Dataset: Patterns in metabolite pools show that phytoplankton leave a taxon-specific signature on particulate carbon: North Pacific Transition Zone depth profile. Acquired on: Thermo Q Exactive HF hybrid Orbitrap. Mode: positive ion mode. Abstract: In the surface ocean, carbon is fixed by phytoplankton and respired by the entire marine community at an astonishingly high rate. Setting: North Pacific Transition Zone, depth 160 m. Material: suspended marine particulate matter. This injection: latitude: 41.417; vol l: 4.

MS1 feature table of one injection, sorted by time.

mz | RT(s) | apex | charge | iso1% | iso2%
135.101 | 900 | 4.4e4 | - | - | -
205.998 | 900 | 4.0e4 | - | - | -
388.928 | 901 | 7.7e4 | - | - | -
205.993 | 901 | 6.4e4 | - | - | -
399.911 | 901 | 4.5e4 | - | - | -
115.059 | 902 | 2.2e5 | - | - | -
557.864 | 902 | 9.4e4 | - | - | -
477.905 | 904 | 1.6e5 | 1 | 26 | -
217.107 | 904 | 3.9e4 | - | - | -
214.100 | 904 | 1.2e5 | - | - | -
366.959 | 904 | 6.4e4 | - | - | -
545.897 | 904 | 5.3e4 | - | - | -
335.964 | 904 | 4.6e4 | - | - | -
266.223 | 904 | 3.5e4 | - | - | -
180.102 | 905 | 1.0e5 | - | - | -
247.019 | 905 | 9.6e4 | - | - | -
123.092 | 905 | 6.2e4 | - | - | -
337.022 | 905 | 5.9e4 | - | - | -
171.084 | 906 | 7.4e4 | - | - | -
396.914 | 907 | 1.5e5 | - | - | -
261.005 | 907 | 9.5e4 | - | - | -
400.911 | 907 | 8.8e4 | - | - | -
706.799 | 907 | 5.5e4 | - | - | -
522.899 | 907 | 4.8e4 | - | - | -
458.882 | 907 | 4.8e4 | - | - | -
822.790 | 907 | 4.6e4 | - | - | -
342.942 | 907 | 4.4e4 | - | - | -
111.067 | 907 | 4.3e4 | - | - | -
138.103 | 907 | 4.1e4 | - | - | -
406.984 | 908 | 1.5e5 | - | - | -
131.081 | 908 | 6.1e4 | - | - | -
368.905 | 908 | 4.8e4 | - | - | -
364.961 | 909 | 2.1e5 | - | - | -
193.134 | 909 | 6.4e4 | - | - | -
360.934 | 909 | 5.5e4 | - | - | -
382.972 | 909 | 5.4e4 | - | - | -
266.977 | 909 | 5.3e4 | - | - | -
322.946 | 910 | 1.6e5 | - | - | -
163.968 | 910 | 7.3e4 | - | - | -
283.282 | 910 | 7.3e4 | - | - | -
383.968 | 910 | 6.2e4 | - | - | -
147.977 | 910 | 5.5e4 | - | - | -
126.077 | 910 | 5.0e4 | - | - | -
168.077 | 910 | 4.7e4 | - | - | -
264.013 | 911 | 2.1e5 | - | - | -
205.998 | 911 | 7.8e4 | - | - | -
559.862 | 911 | 6.4e4 | - | - | -
405.938 | 911 | 5.3e4 | - | - | -
185.031 | 911 | 5.3e4 | - | - | -
100.040 | 911 | 4.6e4 | - | - | -
136.022 | 911 | 4.5e4 | - | - | -
420.964 | 913 | 5.3e4 | - | - | -
365.957 | 913 | 2.1e5 | - | - | -
379.938 | 913 | 9.5e4 | - | - | -
231.134 | 913 | 6.3e4 | - | - | -
195.088 | 913 | 4.7e4 | - | - | -
104.107 | 913 | 3.7e4 | - | - | -
223.977 | 914 | 1.9e5 | - | - | -
340.944 | 914 | 1.4e5 | 1 | 25 | -
280.263 | 914 | 1.1e5 | - | - | -
339.345 | 914 | 9.4e4 | - | - | -
121.966 | 914 | 7.7e4 | - | - | -
324.931 | 914 | 6.1e4 | - | - | -
228.196 | 914 | 5.7e4 | - | - | -
153.077 | 914 | 5.1e4 | - | - | -
323.935 | 914 | 4.1e4 | - | - | -
166.042 | 914 | 3.8e4 | - | - | -
73.077 | 914 | 3.8e4 | - | - | -
105.954 | 915 | 1.5e5 | - | - | -
206.990 | 915 | 7.1e4 | - | - | -
521.897 | 916 | 1.2e5 | - | - | -
261.989 | 916 | 6.2e4 | - | - | -
504.871 | 916 | 6.0e4 | - | - | -
257.149 | 916 | 5.9e4 | - | - | -
279.019 | 916 | 4.8e4 | - | - | -
190.050 | 916 | 4.7e4 | - | - | -
201.951 | 916 | 4.6e4 | - | - | -
109.101 | 916 | 4.1e4 | - | - | -
343.908 | 916 | 4.1e4 | - | - | -
325.030 | 917 | 2.2e5 | - | - | -
263.029 | 917 | 9.2e4 | - | - | -
306.975 | 917 | 8.3e4 | - | - | -
148.087 | 917 | 5.2e4 | - | - | -
369.020 | 917 | 4.4e4 | - | - | -
154.098 | 917 | 3.7e4 | - | - | -
115.059 | 918 | 1.5e5 | - | - | -
128.082 | 918 | 4.7e4 | - | - | -
327.027 | 919 | 8.4e4 | - | - | -
262.985 | 919 | 6.0e4 | - | - | -
207.124 | 919 | 4.9e4 | - | - | -
299.981 | 920 | 2.0e5 | - | - | -
329.990 | 920 | 1.3e5 | - | - | -
470.901 | 920 | 1.2e5 | 1 | 26 | -
354.939 | 920 | 8.0e4 | - | - | -
326.031 | 920 | 7.2e4 | - | - | -
523.895 | 920 | 6.6e4 | - | - | -
373.058 | 920 | 6.4e4 | - | - | -
167.093 | 920 | 5.8e4 | - | - | -
468.904 | 921 | 1.7e5 | - | - | -
312.040 | 921 | 1.3e5 | - | - | -
244.974 | 921 | 1.2e5 | - | - | -
243.978 | 921 | 1.2e5 | - | - | -
343.991 | 921 | 7.6e4 | - | - | -
288.964 | 921 | 5.7e4 | - | - | -
127.050 | 921 | 3.6e4 | - | - | -
260.988 | 922 | 1.9e5 | - | - | -
286.967 | 922 | 1.4e5 | - | - | -
351.966 | 922 | 9.0e4 | - | - | -
223.023 | 922 | 8.4e4 | - | - | -
277.199 | 922 | 4.5e4 | - | - | -
365.207 | 922 | 4.1e4 | - | - | -
195.121 | 922 | 4.0e4 | - | - | -
258.955 | 922 | 7.4e4 | - | - | -
142.086 | 922 | 6.9e4 | - | - | -
227.538 | 922 | 5.8e4 | - | - | -
160.097 | 922 | 4.9e4 | - | - | -
216.085 | 922 | 4.6e4 | - | - | -
475.961 | 923 | 1.4e5 | - | - | -
474.965 | 923 | 1.3e5 | - | - | -
403.940 | 923 | 6.7e4 | - | - | -
189.160 | 923 | 5.9e4 | - | - | -
312.910 | 923 | 5.7e4 | - | - | -
301.978 | 923 | 4.5e4 | - | - | -
177.054 | 923 | 4.3e4 | - | - | -
405.937 | 923 | 4.2e4 | - | - | -
469.904 | 924 | 7.9e4 | - | - | -
172.116 | 924 | 7.7e4 | - | - | -
364.945 | 924 | 6.8e4 | - | - | -
305.978 | 924 | 6.7e4 | - | - | -
287.998 | 924 | 5.6e4 | - | - | -
357.971 | 924 | 4.9e4 | - | - | -
343.971 | 924 | 4.7e4 | - | - | -
431.971 | 924 | 4.3e4 | - | - | -
341.994 | 925 | 1.5e5 | - | - | -
282.970 | 925 | 8.0e4 | - | - | -
352.961 | 925 | 4.8e4 | - | - | -
287.968 | 925 | 4.8e4 | - | - | -
369.020 | 925 | 4.7e4 | - | - | -
148.097 | 925 | 4.0e4 | - | - | -
450.948 | 926 | 7.5e4 | - | - | -
447.930 | 926 | 6.9e4 | - | - | -
452.945 | 926 | 5.2e4 | - | - | -
449.928 | 926 | 3.9e4 | - | - | -
342.995 | 928 | 7.4e4 | - | - | -
116.059 | 928 | 4.2e4 | - | - | -
138.103 | 928 | 3.9e4 | - | - | -
324.967 | 929 | 3.9e4 | - | - | -
451.947 | 929 | 3.9e4 | - | - | -
248.016 | 930 | 6.0e4 | - | - | -
209.026 | 930 | 3.6e4 | - | - | -
449.964 | 931 | 5.4e4 | - | - | -
185.031 | 932 | 6.7e4 | - | - | -
210.087 | 932 | 4.0e4 | - | - | -
225.037 | 933 | 5.7e4 | - | - | -
432.937 | 933 | 5.4e4 | - | - | -
142.007 | 934 | 4.9e4 | - | - | -
217.107 | 934 | 4.8e4 | - | - | -
167.050 | 935 | 7.8e4 | - | - | -
157.979 | 935 | 3.9e4 | - | - | -
473.964 | 936 | 2.4e5 | - | - | -
528.353 | 938 | 4.0e4 | - | - | -
65.012 | 939 | 3.4e4 | - | - | -
143.067 | 940 | 7.9e4 | - | - | -
85.077 | 940 | 5.1e4 | - | - | -
270.279 | 940 | 3.8e4 | - | - | -
84.012 | 941 | 2.0e5 | - | - | -
429.974 | 941 | 6.8e4 | - | - | -
205.001 | 941 | 3.6e4 | - | - | -
115.060 | 942 | 8.7e4 | - | - | -
456.884 | 943 | 3.6e4 | - | - | -
430.975 | 943 | 3.4e4 | - | - | -
186.028 | 944 | 1.1e5 | - | - | -
213.093 | 944 | 4.8e4 | - | - | -
208.074 | 944 | 4.6e4 | - | - | -
84.045 | 944 | 3.9e4 | - | - | -
287.998 | 944 | 3.5e4 | - | - | -
241.155 | 945 | 7.7e4 | - | - | -
86.097 | 945 | 4.6e4 | - | - | -
60.056 | 945 | 3.8e4 | - | - | -
96.056 | 947 | 4.6e4 | - | - | -
165.102 | 947 | 3.4e4 | - | - | -
156.038 | 947 | 3.4e4 | - | - | -
126.077 | 948 | 4.6e4 | - | - | -
135.066 | 948 | 4.6e4 | - | - | -
165.008 | 948 | 3.8e4 | - | - | -
236.051 | 949 | 5.3e4 | - | - | -
125.090 | 949 | 5.0e4 | - | - | -
272.009 | 949 | 4.5e4 | - | - | -
74.033 | 949 | 6.4e4 | - | - | -
168.113 | 949 | 4.3e4 | - | - | -
138.103 | 949 | 3.8e4 | - | - | -
253.015 | 950 | 4.8e4 | - | - | -
296.046 | 950 | 4.3e4 | - | - | -
263.029 | 950 | 3.5e4 | - | - | -
195.025 | 951 | 9.3e4 | - | - | -
155.107 | 951 | 4.3e4 | - | - | -
73.077 | 951 | 3.8e4 | - | - | -
168.077 | 952 | 3.6e4 | - | - | -
373.058 | 952 | 3.6e4 | - | - | -
399.969 | 952 | 3.5e4 | - | - | -
159.017 | 953 | 1.6e5 | - | - | -
153.077 | 953 | 4.7e4 | - | - | -
154.098 | 953 | 4.5e4 | - | - | -
322.847 | 953 | 4.5e4 | - | - | -
134.117 | 953 | 4.2e4 | - | - | -
95.086 | 953 | 4.0e4 | - | - | -
195.088 | 953 | 3.6e4 | - | - | -
151.098 | 954 | 4.8e4 | - | - | -
289.984 | 954 | 4.5e4 | - | - | -
431.971 | 954 | 4.1e4 | - | - | -
123.393 | 955 | 4.8e4 | - | - | -
229.016 | 955 | 4.4e4 | - | - | -
115.095 | 955 | 4.1e4 | - | - | -
516.907 | 955 | 3.4e4 | - | - | -
85.085 | 956 | 4.7e4 | - | - | -
201.044 | 956 | 4.6e4 | - | - | -
144.102 | 956 | 3.4e4 | - | - | -
143.004 | 957 | 2.0e5 | - | - | -
189.114 | 957 | 4.6e4 | - | - | -
111.039 | 957 | 4.4e4 | - | - | -
116.118 | 957 | 4.1e4 | - | - | -
160.097 | 957 | 4.0e4 | - | - | -
357.972 | 957 | 3.5e4 | - | - | -
136.076 | 958 | 3.5e4 | - | - | -
223.987 | 958 | 3.4e4 | - | - | -
167.123 | 959 | 6.2e4 | - | - | -
356.279 | 959 | 5.1e4 | - | - | -
324.846 | 959 | 5.0e4 | - | - | -
128.071 | 959 | 3.8e4 | - | - | -
249.185 | 960 | 4.7e4 | - | - | -
168.050 | 960 | 4.4e4 | - | - | -
195.121 | 961 | 4.1e4 | - | - | -
139.028 | 962 | 6.7e4 | - | - | -
197.995 | 962 | 5.4e4 | - | - | -
385.984 | 962 | 4.0e4 | - | - | -
213.093 | 962 | 3.7e4 | - | - | -
578.907 | 963 | 5.8e4 | - | - | -
227.539 | 963 | 5.5e4 | - | - | -
85.077 | 963 | 3.9e4 | - | - | -
173.992 | 963 | 3.8e4 | - | - | -
148.097 | 963 | 3.5e4 | - | - | -
327.027 | 964 | 3.7e4 | - | - | -
60.056 | 965 | 3.7e4 | - | - | -
158.027 | 968 | 4.0e4 | - | - | -
126.091 | 968 | 3.4e4 | - | - | -
181.051 | 969 | 1.0e5 | - | - | -
365.207 | 970 | 4.4e4 | - | - | -
124.004 | 970 | 4.2e4 | - | - | -
277.199 | 970 | 3.8e4 | - | - | -
153.102 | 970 | 3.6e4 | - | - | -
161.014 | 971 | 6.5e4 | - | - | -
145.989 | 971 | 3.5e4 | - | - | -
580.905 | 972 | 4.3e4 | - | - | -
135.066 | 972 | 3.5e4 | - | - | -
115.060 | 973 | 1.1e5 | - | - | -
84.045 | 973 | 4.5e4 | - | - | -
167.050 | 974 | 6.7e4 | - | - | -
278.211 | 974 | 4.3e4 | - | - | -
164.611 | 978 | 6.0e4 | - | - | -
272.009 | 978 | 6.0e4 | - | - | -
123.393 | 978 | 4.6e4 | - | - | -
198.997 | 979 | 5.4e4 | - | - | -
65.012 | 982 | 4.3e4 | - | - | -
115.060 | 983 | 8.6e4 | - | - | -
247.024 | 983 | 5.0e4 | - | - | -
126.077 | 983 | 4.0e4 | - | - | -
154.097 | 984 | 3.8e4 | - | - | -
113.091 | 985 | 4.1e4 | - | - | -
119.084 | 985 | 3.8e4 | - | - | -
114.055 | 985 | 3.7e4 | - | - | -
101.985 | 986 | 4.0e4 | - | - | -
115.059 | 987 | 1.6e5 | - | - | -
183.036 | 987 | 1.3e5 | - | - | -
227.536 | 987 | 4.7e4 | - | - | -
580.905 | 987 | 4.2e4 | - | - | -
72.045 | 987 | 3.8e4 | - | - | -
85.040 | 987 | 3.9e4 | - | - | -
96.056 | 987 | 3.4e4 | - | - | -
168.113 | 988 | 3.7e4 | - | - | -
101.053 | 989 | 4.0e4 | - | - | -
352.014 | 989 | 3.7e4 | - | - | -
664.875 | 990 | 3.9e4 | - | - | -
223.097 | 992 | 3.4e4 | - | - | -
385.984 | 992 | 3.4e4 | - | - | -
168.595 | 993 | 8.0e4 | - | - | -
97.001 | 993 | 4.2e4 | - | - | -
129.077 | 993 | 3.9e4 | - | - | -
496.917 | 993 | 3.6e4 | - | - | -
134.118 | 993 | 3.6e4 | - | - | -
139.028 | 994 | 6.2e4 | - | - | -
127.050 | 994 | 5.3e4 | - | - | -
158.027 | 994 | 5.3e4 | - | - | -
138.103 | 994 | 3.5e4 | - | - | -
84.058 | 995 | 5.8e4 | - | - | -
266.223 | 995 | 4.0e4 | - | - | -
116.118 | 995 | 3.7e4 | - | - | -
165.102 | 998 | 4.3e4 | - | - | -
223.005 | 998 | 4.1e4 | - | - | -
123.393 | 999 | 4.9e4 | - | - | -
413.996 | 1001 | 5.5e4 | - | - | -
213.094 | 1001 | 3.8e4 | - | - | -
140.056 | 1002 | 6.1e4 | - | - | -
168.050 | 1002 | 4.1e4 | - | - | -
274.274 | 1002 | 3.4e4 | - | - | -
183.036 | 1003 | 1.4e5 | - | - | -
150.102 | 1003 | 4.5e4 | - | - | -
313.143 | 1004 | 5.0e4 | - | - | -
142.064 | 1004 | 3.7e4 | - | - | -
223.097 | 1004 | 3.7e4 | - | - | -
501.948 | 1004 | 3.4e4 | - | - | -
173.992 | 1005 | 3.8e4 | - | - | -
227.536 | 1005 | 5.5e4 | - | - | -
137.071 | 1006 | 4.3e4 | - | - | -
95.049 | 1007 | 6.2e4 | - | - | -
257.149 | 1007 | 4.2e4 | - | - | -
156.038 | 1007 | 3.9e4 | - | - | -
232.119 | 1007 | 3.6e4 | - | - | -
441.993 | 1008 | 3.7e4 | - | - | -
90.055 | 1008 | 3.5e4 | - | - | -
103.087 | 1009 | 7.2e4 | - | - | -
185.095 | 1009 | 5.2e4 | - | - | -
277.199 | 1010 | 4.5e4 | - | - | -
153.091 | 1010 | 3.9e4 | - | - | -
153.039 | 1012 | 4.4e4 | - | - | -
270.279 | 1013 | 4.6e4 | - | - | -
327.000 | 1013 | 3.9e4 | - | - | -
151.098 | 1013 | 3.9e4 | - | - | -
244.975 | 1013 | 3.9e4 | - | - | -
199.992 | 1013 | 3.7e4 | - | - | -
156.102 | 1013 | 3.5e4 | - | - | -
135.066 | 1014 | 3.4e4 | - | - | -
72.045 | 1014 | 3.6e4 | - | - | -
128.019 | 1016 | 4.3e4 | - | - | -
126.077 | 1016 | 3.8e4 | - | - | -
603.892 | 1017 | 3.4e4 | - | - | -
109.101 | 1018 | 4.3e4 | - | - | -
177.054 | 1018 | 4.0e4 | - | - | -
185.033 | 1019 | 4.6e4 | - | - | -
545.939 | 1019 | 4.6e4 | - | - | -
157.980 | 1019 | 4.3e4 | - | - | -
239.985 | 1020 | 4.4e4 | - | - | -
112.076 | 1021 | 4.3e4 | - | - | -
711.880 | 1021 | 4.0e4 | - | - | -
167.043 | 1021 | 3.5e4 | - | - | -
168.050 | 1022 | 4.4e4 | - | - | -
238.988 | 1022 | 3.7e4 | - | - | -
266.223 | 1023 | 4.1e4 | - | - | -
74.072 | 1023 | 4.1e4 | - | - | -
356.938 | 1023 | 3.9e4 | - | - | -
141.000 | 1023 | 3.8e4 | - | - | -
115.060 | 1023 | 8.4e4 | - | - | -
139.028 | 1023 | 6.8e4 | - | - | -
313.176 | 1023 | 3.6e4 | - | - | -
123.393 | 1024 | 5.6e4 | - | - | -
126.075 | 1024 | 3.4e4 | - | - | -
123.007 | 1025 | 4.2e4 | - | - | -
147.113 | 1026 | 1.4e5 | - | - | -
130.086 | 1026 | 1.0e5 | - | - | -
444.867 | 1026 | 6.3e4 | - | - | -
154.098 | 1026 | 4.7e4 | - | - | -
312.910 | 1026 | 4.2e4 | - | - | -
327.001 | 1026 | 4.1e4 | - | - | -
148.087 | 1027 | 7.0e4 | - | - | -
142.086 | 1027 | 5.2e4 | - | - | -
187.144 | 1027 | 4.1e4 | - | - | -
164.222 | 1027 | 3.6e4 | - | - | -
206.077 | 1027 | 3.5e4 | - | - | -
85.077 | 1028 | 5.8e4 | - | - | -
74.033 | 1028 | 3.9e4 | - | - | -
137.071 | 1028 | 3.7e4 | - | - | -
138.103 | 1028 | 3.4e4 | - | - | -
170.068 | 1029 | 1.1e5 | - | - | -
148.097 | 1029 | 4.0e4 | - | - | -
232.119 | 1029 | 3.5e4 | - | - | -
76.076 | 1030 | 4.0e4 | - | - | -
85.085 | 1030 | 3.9e4 | - | - | -
142.048 | 1032 | 7.8e4 | - | - | -
365.207 | 1032 | 4.0e4 | - | - | -
122.940 | 1032 | 3.8e4 | - | - | -
210.087 | 1032 | 3.8e4 | - | - | -
164.177 | 1032 | 3.5e4 | - | - | -
96.064 | 1033 | 9.5e4 | - | - | -
156.077 | 1033 | 5.6e4 | - | - | -
160.097 | 1033 | 4.5e4 | - | - | -
153.102 | 1033 | 3.5e4 | - | - | -
116.059 | 1033 | 3.5e4 | - | - | -
99.092 | 1033 | 3.4e4 | - | - | -
412.947 | 1033 | 3.4e4 | - | - | -
167.050 | 1034 | 6.7e4 | - | - | -
185.095 | 1034 | 3.9e4 | - | - | -
442.869 | 1035 | 7.1e4 | - | - | -
456.884 | 1035 | 5.1e4 | - | - | -
354.939 | 1037 | 6.6e4 | - | - | -
98.060 | 1037 | 3.9e4 | - | - | -
458.970 | 1037 | 3.6e4 | - | - | -
229.016 | 1038 | 5.4e4 | - | - | -
95.086 | 1038 | 4.0e4 | - | - | -
177.054 | 1038 | 3.5e4 | - | - | -
324.846 | 1039 | 6.9e4 | - | - | -
299.981 | 1039 | 4.4e4 | - | - | -
